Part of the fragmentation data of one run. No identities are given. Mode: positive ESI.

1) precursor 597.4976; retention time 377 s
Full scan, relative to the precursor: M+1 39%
60.9548 (6)
81.0704 (3)
89.0603 (3)
95.0859 (2)
214.8558 (6)
214.8813 (17)
316.2255 (13)
318.2408 (51)
597.4981 (100)

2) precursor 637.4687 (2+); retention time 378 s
89.0602 (24)
108.3906 (3)
117.0906 (4)
119.0861 (4)
133.0858 (26)
177.1122 (11)
213.2432 (3)
214.7704 (30)
270.4451 (3)
302.1624 (6)
337.0233 (12)
393.0850 (17)
469.1165 (8)
525.1801 (44)
581.2426 (100)

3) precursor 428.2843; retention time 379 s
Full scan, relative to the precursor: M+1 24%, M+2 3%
85.0286 (1)
185.7813 (1)
198.7797 (1)
215.7501 (1)
215.7755 (2)
318.9236 (1)
325.3293 (1)
372.2195 (1)
428.2840 (100)

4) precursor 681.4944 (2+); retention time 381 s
100.2023 (11)
111.1169 (12)
117.7858 (13)
117.9535 (10)
133.0862 (100)
137.6140 (10)
137.8452 (10)
177.1120 (35)
221.1394 (13)
282.1649 (11)
509.1905 (16)
539.5311 (12)
539.6312 (11)
977.0357 (14)

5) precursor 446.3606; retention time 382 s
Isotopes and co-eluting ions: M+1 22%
69.9363 (14)
72.9431 (13)
93.9880 (14)
329.2588 (15)
446.3562 (100)

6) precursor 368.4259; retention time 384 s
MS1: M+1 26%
60.0815 (1)
368.4257 (100)

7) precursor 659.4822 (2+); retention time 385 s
133.0861 (100)
153.0347 (10)
177.1124 (54)
221.1394 (22)
302.1564 (20)
358.6692 (10)
436.8362 (11)
550.6353 (14)
831.7742 (15)

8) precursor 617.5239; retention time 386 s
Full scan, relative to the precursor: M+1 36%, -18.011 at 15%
216.6827 (2)
336.2516 (14)
338.2668 (1)
617.5239 (100)

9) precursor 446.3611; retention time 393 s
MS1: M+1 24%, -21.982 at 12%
89.0602 (7)
121.9845 (5)
302.1628 (6)
384.6767 (6)
446.3574 (100)

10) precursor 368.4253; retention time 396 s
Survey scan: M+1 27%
60.0813 (1)
368.4250 (100)

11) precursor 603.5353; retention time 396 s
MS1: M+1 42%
53.9157 (10)
55.0549 (23)
57.0706 (27)
60.9840 (15)
60.9873 (20)
67.0548 (35)
69.0668 (11)
69.0704 (56)
71.0863 (26)
81.0704 (71)
83.0862 (53)
85.1017 (13)
93.0704 (20)
95.0861 (84)
97.1016 (40)
107.0856 (21)
109.1017 (36)
111.1172 (17)
121.1014 (31)
122.9254 (10)
123.1173 (11)
135.1175 (30)
137.1338 (12)
147.1418 (10)
149.1316 (13)
265.2525 (23)
371.0617 (10)
603.5411 (100)

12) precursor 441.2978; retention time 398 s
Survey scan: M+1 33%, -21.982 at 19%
60.9837 (4)
60.9868 (4)
119.0858 (4)
315.1556 (9)
367.3662 (3)
411.2288 (2)
441.2958 (100)

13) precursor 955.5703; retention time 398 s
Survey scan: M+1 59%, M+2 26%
128.8605 (5)
149.1797 (5)
150.8625 (5)
153.9459 (5)
747.2275 (6)
955.5641 (100)

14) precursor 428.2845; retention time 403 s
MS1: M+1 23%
60.9832 (1)
60.9863 (1)
325.3296 (2)
372.2215 (1)
428.2843 (100)

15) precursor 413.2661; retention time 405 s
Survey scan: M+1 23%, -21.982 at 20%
55.9097 (6)
82.0910 (6)
189.0166 (13)
301.1409 (38)
413.2652 (100)

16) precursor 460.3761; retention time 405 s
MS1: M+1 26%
63.0189 (45)
89.0603 (73)
98.8634 (46)
98.9898 (40)
271.0207 (45)
302.1658 (63)
348.1803 (100)
401.7400 (47)

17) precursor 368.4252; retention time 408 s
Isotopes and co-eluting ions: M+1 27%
60.0814 (1)
368.4251 (100)

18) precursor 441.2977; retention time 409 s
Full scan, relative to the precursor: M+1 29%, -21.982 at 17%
60.9853 (5)
88.1123 (2)
119.0859 (2)
315.1552 (5)
441.2963 (100)

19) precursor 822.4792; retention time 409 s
86.0969 (6)
125.0001 (3)
184.0733 (100)
214.8628 (10)
822.4822 (12)

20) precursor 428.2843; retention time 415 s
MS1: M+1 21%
60.9059 (1)
85.9281 (1)
215.0641 (4)
311.2935 (1)
325.3295 (1)
337.3759 (1)
372.2217 (1)
428.2842 (100)

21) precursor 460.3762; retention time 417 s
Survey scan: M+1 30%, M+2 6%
173.0959 (29)
216.8152 (100)
302.1863 (58)
425.3785 (73)
443.3862 (84)

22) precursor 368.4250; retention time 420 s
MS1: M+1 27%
60.0814 (1)
368.4250 (100)

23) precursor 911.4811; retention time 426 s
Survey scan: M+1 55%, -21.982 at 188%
124.9375 (18)
142.9480 (8)
176.9921 (5)
198.9745 (7)
373.2116 (5)
509.2041 (58)
527.2151 (28)
583.2426 (4)
911.4805 (100)

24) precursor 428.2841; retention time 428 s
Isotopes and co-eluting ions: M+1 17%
60.9073 (1)
215.0590 (4)
302.1676 (1)
311.2959 (1)
325.3282 (1)
372.2228 (2)
428.2842 (100)

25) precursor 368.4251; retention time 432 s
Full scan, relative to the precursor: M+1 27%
60.0814 (1)
368.4251 (100)

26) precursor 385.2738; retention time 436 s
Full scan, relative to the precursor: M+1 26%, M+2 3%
55.0549 (22)
57.0342 (26)
67.0548 (100)
69.0705 (23)
79.0547 (82)
81.0705 (72)
91.0547 (84)
93.0704 (87)
95.0493 (11)
95.0859 (54)
105.0702 (57)
107.0859 (41)
109.1013 (20)
117.0703 (30)
119.0857 (50)
121.1015 (25)
129.0703 (18)
131.0858 (41)
133.1012 (32)
135.0805 (8)
143.0853 (15)
145.1010 (30)
147.1170 (15)
157.1009 (12)
159.1166 (15)
161.1325 (9)
173.1325 (8)
344.3509 (9)

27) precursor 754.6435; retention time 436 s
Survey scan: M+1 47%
60.9830 (3)
236.2458 (1)
246.9630 (1)
403.2732 (2)
443.3583 (2)
457.3764 (22)
473.3728 (25)
506.3064 (2)
677.3391 (2)
703.3665 (2)
754.6431 (100)

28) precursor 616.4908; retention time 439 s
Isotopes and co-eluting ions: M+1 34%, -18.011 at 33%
69.0703 (1)
89.0602 (3)
133.0862 (2)
194.1152 (13)
208.1314 (1)
220.1319 (2)
234.1468 (3)
316.2259 (3)
318.2400 (5)
320.2564 (1)
334.2350 (32)
334.2806 (2)
336.2515 (2)
355.2214 (1)
616.4921 (100)

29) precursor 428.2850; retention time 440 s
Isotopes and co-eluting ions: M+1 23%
309.2784 (1)
325.3303 (1)
372.2213 (2)
428.2849 (100)

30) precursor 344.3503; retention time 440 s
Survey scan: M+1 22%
60.9855 (1)
89.0599 (1)
240.2322 (2)
241.2359 (7)
302.1641 (1)
344.3504 (100)

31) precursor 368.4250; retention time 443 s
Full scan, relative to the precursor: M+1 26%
60.0814 (1)
368.4250 (100)

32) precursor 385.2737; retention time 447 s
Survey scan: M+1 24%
55.0549 (19)
57.0341 (25)
60.9855 (9)
67.0549 (100)
69.0704 (19)
79.0548 (87)
81.0704 (61)
91.0547 (81)
93.0703 (98)
95.0860 (49)
105.0702 (51)
107.0859 (44)
109.1015 (19)
117.0701 (36)
119.0857 (49)
121.1014 (26)
129.0698 (12)
131.0855 (42)
133.1015 (28)
135.1167 (10)
143.0853 (14)
145.1013 (25)
147.1168 (13)
157.1009 (12)
159.1172 (15)
173.1324 (10)
324.3253 (12)
385.2783 (86)

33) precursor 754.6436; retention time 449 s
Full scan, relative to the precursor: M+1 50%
60.9851 (3)
188.0677 (1)
457.3759 (21)
457.4398 (2)
473.3722 (27)
754.6435 (100)

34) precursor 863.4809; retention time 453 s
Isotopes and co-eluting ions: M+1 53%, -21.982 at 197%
89.0603 (2)
102.1280 (1)
124.9376 (19)
133.0860 (2)
142.9481 (8)
176.9929 (5)
198.9746 (7)
200.8581 (1)
349.3074 (1)
373.2120 (3)
388.7255 (1)
425.2693 (1)
450.0372 (1)
461.2032 (23)
479.2148 (19)
509.2036 (30)
527.2153 (19)
535.2430 (3)
688.0312 (1)
707.7001 (1)
759.9954 (1)
863.4794 (100)

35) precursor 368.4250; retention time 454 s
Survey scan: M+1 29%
60.0814 (1)
368.4251 (100)

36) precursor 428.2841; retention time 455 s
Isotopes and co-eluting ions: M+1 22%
71.0623 (1)
202.1465 (1)
215.7643 (2)
302.2108 (1)
325.3306 (1)
332.0765 (1)
372.2230 (2)
428.2842 (100)

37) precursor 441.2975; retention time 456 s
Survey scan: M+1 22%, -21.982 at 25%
57.0705 (3)
60.9866 (5)
83.0858 (4)
88.1121 (4)
119.0857 (3)
151.9664 (3)
302.2091 (6)
315.1542 (7)
423.3627 (3)
441.2964 (100)

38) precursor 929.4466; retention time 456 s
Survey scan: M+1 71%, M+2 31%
165.0698 (3)
167.0856 (100)
929.4462 (13)

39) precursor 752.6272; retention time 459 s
86.0969 (6)
184.0733 (100)
215.0588 (4)
457.3770 (10)
471.3558 (14)
752.6279 (43)

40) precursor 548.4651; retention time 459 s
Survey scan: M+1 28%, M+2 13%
60.9061 (2)
89.0602 (4)
95.0864 (2)
133.0850 (1)
144.1596 (1)
207.9997 (1)
215.0311 (11)
223.9789 (1)
320.2559 (33)
320.2964 (2)
333.3242 (2)
491.5488 (1)
548.4656 (100)

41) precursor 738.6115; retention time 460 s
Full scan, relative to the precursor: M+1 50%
60.9820 (3)
86.9235 (2)
88.1124 (2)
214.7947 (4)
214.8201 (11)
227.2005 (6)
318.2382 (3)
441.4037 (3)
443.3599 (18)
457.3394 (36)
457.4071 (4)
738.6096 (100)

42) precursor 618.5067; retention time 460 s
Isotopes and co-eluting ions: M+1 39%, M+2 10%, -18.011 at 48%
60.9865 (3)
60.9897 (1)
81.0704 (2)
84.9503 (1)
194.1157 (4)
208.1316 (2)
264.2670 (2)
318.2404 (3)
320.2568 (3)
334.2350 (4)
336.2504 (22)
363.7846 (1)
600.6131 (2)
610.7390 (1)
618.5080 (100)

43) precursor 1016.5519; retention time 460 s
71.9766 (3)
88.1126 (46)
167.0856 (100)
174.8364 (4)
267.0861 (3)
271.2863 (3)
539.1586 (4)
703.8663 (4)
929.4478 (43)
985.8521 (4)
986.0593 (4)

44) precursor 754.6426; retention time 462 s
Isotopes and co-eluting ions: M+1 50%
60.9598 (1)
60.9627 (1)
86.0968 (1)
184.0732 (7)
185.0765 (2)
186.0783 (1)
194.1153 (2)
214.8631 (6)
302.2050 (1)
320.2564 (1)
457.3763 (23)
472.3586 (1)
473.3709 (25)
754.6428 (100)

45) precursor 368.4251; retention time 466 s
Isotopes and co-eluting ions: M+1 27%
60.0813 (1)
368.4250 (100)

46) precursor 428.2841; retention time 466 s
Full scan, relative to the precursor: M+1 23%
81.9524 (1)
122.0036 (1)
215.7530 (3)
311.2963 (1)
325.3304 (1)
372.2213 (2)
428.2842 (100)

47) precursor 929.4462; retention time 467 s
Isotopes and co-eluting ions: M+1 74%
167.0856 (100)
929.4529 (18)

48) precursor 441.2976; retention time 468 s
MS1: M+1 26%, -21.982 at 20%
88.1122 (4)
119.0850 (4)
144.0388 (3)
144.0508 (3)
187.9531 (3)
290.0356 (3)
315.1559 (11)
423.3586 (4)
441.2957 (100)

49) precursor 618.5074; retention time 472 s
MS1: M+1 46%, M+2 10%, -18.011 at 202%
60.9864 (3)
67.0554 (1)
69.0704 (1)
194.1160 (4)
208.1303 (2)
224.1256 (1)
264.2689 (2)
318.2418 (4)
320.2555 (2)
334.2366 (3)
334.9135 (1)
336.2515 (28)
409.8622 (2)
600.6118 (1)
618.5084 (100)

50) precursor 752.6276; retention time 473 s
86.0969 (7)
125.0001 (3)
184.0733 (100)
457.3758 (7)
471.3548 (11)
752.6275 (30)

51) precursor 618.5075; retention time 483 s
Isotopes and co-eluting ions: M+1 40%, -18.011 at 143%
81.0700 (1)
104.1074 (6)
184.0751 (1)
185.1060 (1)
194.1151 (5)
208.1306 (2)
264.2683 (1)
318.2411 (3)
334.2388 (3)
336.2506 (27)
539.3801 (1)
600.4730 (2)
600.5985 (1)
618.5070 (100)

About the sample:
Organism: Mus musculus
MS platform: Thermo Q Exactive HF-X Orbitrap
Run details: strain: C57BL/6J; material: liver; method: reversed phase C18 lipidomics, positive/negative switching; genotype: wild type; extract: water/methanol/MTBE liquid-liquid partition; chromatography: Reversed phase; Acquity BEH C18 (100 x 2.1mm, 1.7um)
Dataset: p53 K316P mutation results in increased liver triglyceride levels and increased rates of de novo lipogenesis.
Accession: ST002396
